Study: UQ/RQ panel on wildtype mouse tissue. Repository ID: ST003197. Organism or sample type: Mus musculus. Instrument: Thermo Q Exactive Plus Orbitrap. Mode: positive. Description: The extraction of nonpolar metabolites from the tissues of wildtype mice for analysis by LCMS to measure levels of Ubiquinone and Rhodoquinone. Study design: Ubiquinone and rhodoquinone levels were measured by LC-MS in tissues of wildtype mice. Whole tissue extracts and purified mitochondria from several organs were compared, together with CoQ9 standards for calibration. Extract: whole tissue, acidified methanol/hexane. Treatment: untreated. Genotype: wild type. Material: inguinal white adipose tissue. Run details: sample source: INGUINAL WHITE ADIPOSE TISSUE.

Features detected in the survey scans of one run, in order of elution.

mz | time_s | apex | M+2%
730.6 | 498 | 1.3e4 | -
704.5 | 498 | 1.3e4 | -
833.6 | 498 | 1.3e4 | -
656.5 | 498 | 1.3e4 | -
668.6 | 498 | 2.7e4 | -
794.6 | 498 | 1.0e4 | -
773.6 | 498 | 2.0e4 | -
689.5 | 498 | 1.4e4 | -
817.6 | 498 | 1.4e4 | -
643.4 | 498 | 9.8e3 | -
873.7 | 498 | 1.2e4 | -
743.5 | 498 | 1.1e4 | -
662.7 | 498 | 1.0e4 | -
771.6 | 498 | 1.5e4 | -
610.2 | 498 | 8.8e3 | -
668.6 | 498 | 2.8e4 | -
877.7 | 498 | 1.7e4 | -
888.7 | 498 | 1.5e4 | -
646.7 | 498 | 1.3e4 | -
966.7 | 498 | 1.1e4 | -
604.6 | 499 | 2.1e4 | -
610.6 | 499 | 2.2e4 | -
657.5 | 499 | 1.5e4 | -
605.5 | 499 | 2.3e4 | -
876.7 | 499 | 9.8e3 | -
728.5 | 499 | 8.8e3 | -
613.6 | 499 | 2.5e4 | -
628.5 | 499 | 2.3e4 | -
649.5 | 499 | 2.2e4 | -
601.5 | 499 | 1.5e4 | -
878.8 | 499 | 1.1e4 | -
817.6 | 499 | 1.1e4 | -
646.7 | 499 | 9.8e3 | -
757.6 | 499 | 1.4e4 | -
638.6 | 500 | 2.3e4 | -
857.7 | 500 | 3.1e4 | -
773.6 | 500 | 1.8e4 | -
771.6 | 500 | 1.4e4 | -
610.6 | 500 | 2.5e4 | -
686.4 | 500 | 2.3e4 | -
730.6 | 500 | 1.5e4 | -
878.8 | 500 | 1.1e4 | -
873.7 | 500 | 9.4e3 | -
605.5 | 500 | 2.5e4 | -
829.6 | 500 | 1.4e4 | -
766.5 | 501 | 2.1e4 | -
610.7 | 501 | 1.7e4 | -
730.6 | 501 | 1.3e4 | -
743.5 | 501 | 1.0e4 | -
875.7 | 501 | 1.0e4 | -
628.5 | 501 | 2.2e4 | -
857.7 | 501 | 3.4e4 | -
773.6 | 501 | 1.8e4 | -
657.5 | 501 | 1.8e4 | -
888.7 | 501 | 1.7e4 | -
815.6 | 501 | 1.5e4 | -
873.7 | 501 | 1.1e4 | -
817.6 | 501 | 1.1e4 | -
646.8 | 501 | 1.2e4 | -
656.5 | 501 | 1.1e4 | -
611.6 | 501 | 9.0e3 | -
613.6 | 502 | 2.4e4 | -
732.6 | 502 | 1.9e4 | -
757.6 | 502 | 1.9e4 | -
601.5 | 502 | 1.5e4 | -
771.6 | 502 | 1.4e4 | -
804.6 | 502 | 1.2e4 | -
943.7 | 502 | 2.9e4 | -
696.7 | 502 | 2.6e4 | -
605.5 | 502 | 1.7e4 | -
659.5 | 502 | 1.6e4 | -
681.5 | 502 | 3.5e4 | -
695.5 | 502 | 1.8e4 | -
668.6 | 502 | 3.4e4 | -
843.7 | 502 | 1.8e4 | -
672.5 | 502 | 1.8e4 | -
694.5 | 502 | 1.7e4 | -
657.5 | 502 | 1.7e4 | -
794.6 | 502 | 9.2e3 | -
773.6 | 503 | 2.2e4 | -
829.6 | 503 | 1.7e4 | -
659.5 | 503 | 1.6e4 | -
639.6 | 503 | 1.0e4 | -
610.6 | 503 | 2.3e4 | -
696.5 | 503 | 1.3e4 | -
657.5 | 503 | 2.0e4 | -
877.7 | 503 | 2.0e4 | -
730.6 | 503 | 1.4e4 | -
729.5 | 503 | 1.3e4 | -
817.6 | 503 | 1.3e4 | -
631.6 | 503 | 1.0e4 | -
620.4 | 503 | 4.0e4 | -
888.7 | 503 | 1.6e4 | -
797.6 | 503 | 1.6e4 | -
879.8 | 503 | 1.6e4 | -
771.6 | 503 | 1.4e4 | -
646.8 | 503 | 9.6e3 | -
668.6 | 503 | 3.7e4 | -
843.7 | 503 | 1.6e4 | -
658.5 | 503 | 2.1e4 | -
757.6 | 503 | 1.4e4 | -
628.5 | 504 | 2.4e4 | -
877.7 | 504 | 2.0e4 | -
817.6 | 504 | 1.4e4 | -
601.5 | 504 | 1.4e4 | -
659.5 | 504 | 1.6e4 | -
617.5 | 504 | 1.4e4 | -
745.5 | 504 | 1.5e4 | -
661.5 | 504 | 1.3e4 | -
656.5 | 504 | 1.3e4 | -
857.7 | 504 | 3.0e4 | -
601.5 | 504 | 1.6e4 | -
757.6 | 504 | 1.5e4 | -
631.6 | 504 | 9.1e3 | -
843.7 | 504 | 1.8e4 | -
646.8 | 504 | 1.2e4 | -
771.6 | 505 | 1.4e4 | -
611.4 | 505 | 1.2e4 | -
817.6 | 505 | 1.0e4 | -
614.8 | 505 | 1.0e4 | -
685.5 | 505 | 4.5e4 | -
638.6 | 505 | 2.1e4 | -
773.6 | 505 | 2.2e4 | -
903.8 | 505 | 1.9e4 | -
815.6 | 505 | 1.4e4 | -
652.5 | 505 | 1.2e4 | -
833.6 | 505 | 1.1e4 | -
787.6 | 505 | 3.3e4 | -
857.7 | 505 | 3.2e4 | -
901.7 | 505 | 2.4e4 | -
943.7 | 505 | 2.4e4 | -
879.8 | 505 | 2.3e4 | -
877.7 | 505 | 2.1e4 | -
657.5 | 505 | 1.9e4 | -
674.5 | 505 | 1.4e4 | -
796.6 | 505 | 1.2e4 | -
817.6 | 505 | 1.2e4 | -
662.5 | 505 | 1.1e4 | -
958.7 | 505 | 9.5e3 | -
662.7 | 505 | 9.4e3 | -
960.7 | 505 | 9.0e3 | -
633.6 | 505 | 9.0e3 | -
718.5 | 505 | 9.0e3 | -
668.6 | 505 | 3.4e4 | -
641.6 | 505 | 9.0e3 | -
628.5 | 505 | 2.4e4 | -
730.6 | 506 | 1.4e4 | -
604.6 | 506 | 1.4e4 | -
873.7 | 506 | 9.3e3 | -
616.7 | 506 | 1.3e4 | -
612.6 | 507 | 4.4e4 | -
685.5 | 507 | 4.1e4 | -
628.5 | 507 | 2.4e4 | -
604.6 | 507 | 1.6e4 | -
697.7 | 507 | 1.4e4 | -
646.8 | 507 | 9.0e3 | -
659.5 | 507 | 1.6e4 | -
724.5 | 507 | 1.2e4 | -
639.6 | 507 | 1.1e4 | -
817.6 | 507 | 1.2e4 | -
900.8 | 507 | 2.1e4 | -
771.6 | 507 | 1.3e4 | -
652.4 | 507 | 1.2e4 | -
657.5 | 507 | 2.0e4 | -
843.7 | 507 | 1.7e4 | -
795.6 | 507 | 1.6e4 | -
829.6 | 507 | 1.6e4 | -
675.5 | 507 | 1.5e4 | -
852.7 | 507 | 1.2e4 | -
824.6 | 507 | 9.6e3 | -
698.8 | 507 | 9.4e3 | -
696.7 | 507 | 2.8e4 | -
604.6 | 507 | 1.8e4 | -
616.7 | 507 | 1.7e4 | -
756.6 | 507 | 8.9e3 | -
857.7 | 508 | 2.8e4 | -
757.6 | 508 | 1.9e4 | -
771.5 | 508 | 1.4e4 | -
730.6 | 508 | 1.2e4 | -
700.6 | 508 | 1.1e4 | -
833.6 | 508 | 9.8e3 | -
699.5 | 508 | 9.4e3 | -
601.5 | 508 | 1.4e4 | -
880.8 | 508 | 1.3e4 | -
656.5 | 508 | 1.2e4 | -
668.6 | 508 | 3.2e4 | -
613.6 | 508 | 2.3e4 | -
789.6 | 508 | 1.3e4 | -
646.8 | 508 | 9.4e3 | -
642.5 | 508 | 1.9e4 | -
773.6 | 508 | 2.0e4 | -
774.6 | 508 | 1.8e4 | -
659.5 | 508 | 1.3e4 | -
743.5 | 508 | 1.1e4 | -
602.5 | 508 | 9.0e3 | -
662.7 | 508 | 9.0e3 | -
610.6 | 508 | 2.1e4 | -
757.6 | 508 | 1.9e4 | -
900.8 | 509 | 1.9e4 | -
878.7 | 509 | 1.1e4 | -
857.7 | 509 | 3.1e4 | -
702.4 | 509 | 2.8e4 | -
638.6 | 509 | 2.2e4 | -
628.5 | 509 | 2.2e4 | -
943.7 | 509 | 2.2e4 | -
657.5 | 509 | 2.0e4 | -
601.5 | 509 | 1.5e4 | -
873.7 | 509 | 1.3e4 | -
661.5 | 509 | 1.3e4 | -
614.8 | 509 | 1.2e4 | -
741.5 | 509 | 1.0e4 | -
862.8 | 509 | 9.8e3 | -
714.7 | 509 | 9.5e3 | -
773.6 | 509 | 2.2e4 | -
973.7 | 509 | 1.0e4 | -
817.6 | 509 | 9.9e3 | -
662.7 | 509 | 8.9e3 | -
644.5 | 509 | 2.7e4 | -
900.8 | 509 | 1.5e4 | -
656.5 | 509 | 1.0e4 | -
685.5 | 509 | 4.0e4 | -
600.5 | 509 | 1.7e4 | -
668.6 | 509 | 3.3e4 | -
662.7 | 510 | 8.9e3 | -
943.7 | 510 | 3.0e4 | -
613.6 | 510 | 2.2e4 | -
781.6 | 510 | 1.6e4 | -
633.5 | 510 | 1.2e4 | -
817.6 | 510 | 1.1e4 | -
796.6 | 510 | 1.1e4 | -
699.5 | 510 | 9.9e3 | -
958.7 | 510 | 8.9e3 | -
774.6 | 510 | 1.7e4 | -
638.6 | 510 | 2.0e4 | -
656.5 | 510 | 1.1e4 | -
610.6 | 510 | 2.5e4 | -
817.6 | 510 | 1.3e4 | -
829.6 | 510 | 1.2e4 | -
757.6 | 510 | 1.5e4 | -
771.6 | 510 | 1.3e4 | -
852.6 | 510 | 9.2e3 | -
857.7 | 511 | 3.2e4 | -
668.6 | 511 | 3.2e4 | -
888.7 | 511 | 1.7e4 | -
659.5 | 511 | 1.6e4 | -
900.8 | 511 | 1.4e4 | -
874.8 | 511 | 1.5e4 | -
628.5 | 511 | 2.5e4 | -
804.6 | 511 | 9.5e3 | -
843.7 | 511 | 1.8e4 | -
730.6 | 511 | 1.3e4 | -
943.7 | 511 | 2.5e4 | -
815.6 | 511 | 1.3e4 | -
700.5 | 511 | 1.0e4 | -
652.6 | 511 | 9.0e3 | -
714.6 | 511 | 1.0e4 | -
972.7 | 511 | 8.9e3 | -
829.6 | 512 | 1.4e4 | -
771.6 | 512 | 1.3e4 | -
780.6 | 512 | 1.0e4 | -
843.7 | 512 | 1.9e4 | -
772.6 | 512 | 1.4e4 | -
656.5 | 512 | 1.2e4 | -
741.5 | 512 | 1.1e4 | -
698.7 | 512 | 9.0e3 | -
610.6 | 512 | 2.8e4 | -
773.6 | 512 | 1.9e4 | -
757.6 | 512 | 1.8e4 | -
874.8 | 512 | 1.5e4 | -
900.7 | 512 | 1.9e4 | -
646.8 | 512 | 1.3e4 | -
817.6 | 512 | 1.2e4 | -
662.7 | 512 | 1.0e4 | -
668.6 | 512 | 3.3e4 | -
943.7 | 512 | 2.7e4 | -
610.6 | 512 | 1.7e4 | -
888.7 | 512 | 1.6e4 | -
643.5 | 512 | 9.6e3 | -
730.6 | 512 | 1.3e4 | -
639.6 | 512 | 9.3e3 | -
779.6 | 513 | 9.8e3 | -
641.4 | 513 | 3.2e4 | -
797.6 | 513 | 2.0e4 | -
829.6 | 513 | 1.8e4 | -
743.5 | 513 | 1.4e4 | -
627.5 | 513 | 1.1e4 | -
656.5 | 513 | 1.1e4 | -
687.6 | 513 | 1.0e4 | -
685.5 | 513 | 4.1e4 | -
878.7 | 513 | 1.4e4 | -
602.5 | 513 | 9.2e3 | -
698.8 | 513 | 8.9e3 | -
610.6 | 513 | 2.3e4 | -
688.5 | 513 | 2.2e4 | -
661.5 | 513 | 1.4e4 | -
771.6 | 513 | 1.1e4 | -
888.7 | 514 | 1.7e4 | -
773.6 | 514 | 1.6e4 | -
873.7 | 514 | 1.1e4 | -
857.7 | 514 | 3.3e4 | -
843.7 | 514 | 2.0e4 | -
675.5 | 514 | 2.0e4 | -
659.5 | 514 | 1.8e4 | -
829.6 | 514 | 1.7e4 | -
757.6 | 514 | 1.7e4 | -
854.6 | 514 | 1.4e4 | -
862.6 | 514 | 1.2e4 | -
689.5 | 514 | 1.1e4 | -
646.7 | 514 | 9.3e3 | -
958.7 | 514 | 9.0e3 | -
807.6 | 514 | 1.2e4 | -
796.6 | 514 | 1.1e4 | -
744.6 | 514 | 1.2e4 | -
629.5 | 514 | 2.3e4 | -
638.6 | 514 | 2.0e4 | -
829.6 | 514 | 1.6e4 | -
817.6 | 514 | 1.3e4 | -
646.7 | 514 | 1.3e4 | -
703.5 | 514 | 1.0e4 | -
613.6 | 514 | 2.4e4 | -
731.5 | 514 | 1.8e4 | -
717.5 | 514 | 1.2e4 | -
656.5 | 514 | 1.1e4 | -
756.6 | 514 | 9.6e3 | -
824.6 | 514 | 9.2e3 | -
604.6 | 515 | 2.2e4 | -
617.5 | 515 | 1.0e4 | -
600.5 | 515 | 2.1e4 | -
699.5 | 515 | 1.1e4 | -
639.6 | 515 | 1.1e4 | -
613.6 | 515 | 2.7e4 | -
730.6 | 515 | 1.5e4 | -
798.7 | 515 | 9.2e3 | -
628.5 | 515 | 2.5e4 | -
657.5 | 515 | 1.8e4 | -
771.6 | 515 | 1.3e4 | -
696.7 | 516 | 2.6e4 | -
773.6 | 516 | 2.0e4 | -
659.5 | 516 | 1.5e4 | -
848.7 | 516 | 1.3e4 | -
807.6 | 516 | 1.2e4 | -
646.8 | 516 | 9.6e3 | -
900.8 | 516 | 1.9e4 | -
843.7 | 516 | 1.4e4 | -
857.7 | 516 | 3.0e4 | -
631.6 | 516 | 1.3e4 | -
639.6 | 516 | 1.1e4 | -
627.5 | 516 | 1.1e4 | -
943.7 | 516 | 2.5e4 | -
877.7 | 516 | 2.1e4 | -
657.5 | 516 | 1.8e4 | -
795.6 | 516 | 1.7e4 | -
789.6 | 516 | 1.6e4 | -
757.6 | 516 | 1.5e4 | -
743.5 | 516 | 1.3e4 | -
744.6 | 516 | 1.2e4 | -
843.7 | 516 | 1.8e4 | -
771.6 | 516 | 1.6e4 | -
829.6 | 516 | 1.6e4 | -
611.4 | 516 | 9.0e3 | -
741.5 | 517 | 9.9e3 | -
782.7 | 517 | 9.2e3 | -
610.6 | 517 | 2.4e4 | -
943.7 | 517 | 2.3e4 | -
888.7 | 517 | 1.7e4 | -
900.8 | 517 | 1.5e4 | -
771.6 | 517 | 1.4e4 | -
661.5 | 517 | 1.4e4 | -
656.5 | 517 | 1.1e4 | -
643.5 | 517 | 9.3e3 | -
874.8 | 517 | 1.6e4 | -
704.5 | 517 | 1.3e4 | -
661.5 | 517 | 1.0e4 | -
700.5 | 517 | 1.0e4 | -
601.5 | 517 | 1.4e4 | -
829.6 | 517 | 1.2e4 | -
628.5 | 518 | 2.5e4 | -
757.6 | 518 | 1.5e4 | -
601.5 | 518 | 1.1e4 | -
638.6 | 518 | 2.0e4 | -
684.4 | 518 | 1.1e4 | -
611.6 | 518 | 1.0e4 | -
656.5 | 518 | 1.2e4 | -
843.7 | 518 | 2.1e4 | -
757.6 | 518 | 1.3e4 | -
771.6 | 518 | 1.5e4 | -
817.6 | 518 | 1.3e4 | -
668.6 | 519 | 3.5e4 | -
638.6 | 519 | 2.0e4 | -
659.5 | 519 | 1.4e4 | -
629.5 | 519 | 2.1e4 | -
601.5 | 519 | 1.4e4 | -
904.7 | 519 | 1.4e4 | -
873.7 | 519 | 1.1e4 | -
772.6 | 519 | 1.1e4 | -
662.7 | 519 | 9.5e3 | -
610.6 | 519 | 2.1e4 | -
773.6 | 519 | 1.9e4 | -
610.6 | 519 | 2.4e4 | -
900.7 | 519 | 1.3e4 | -
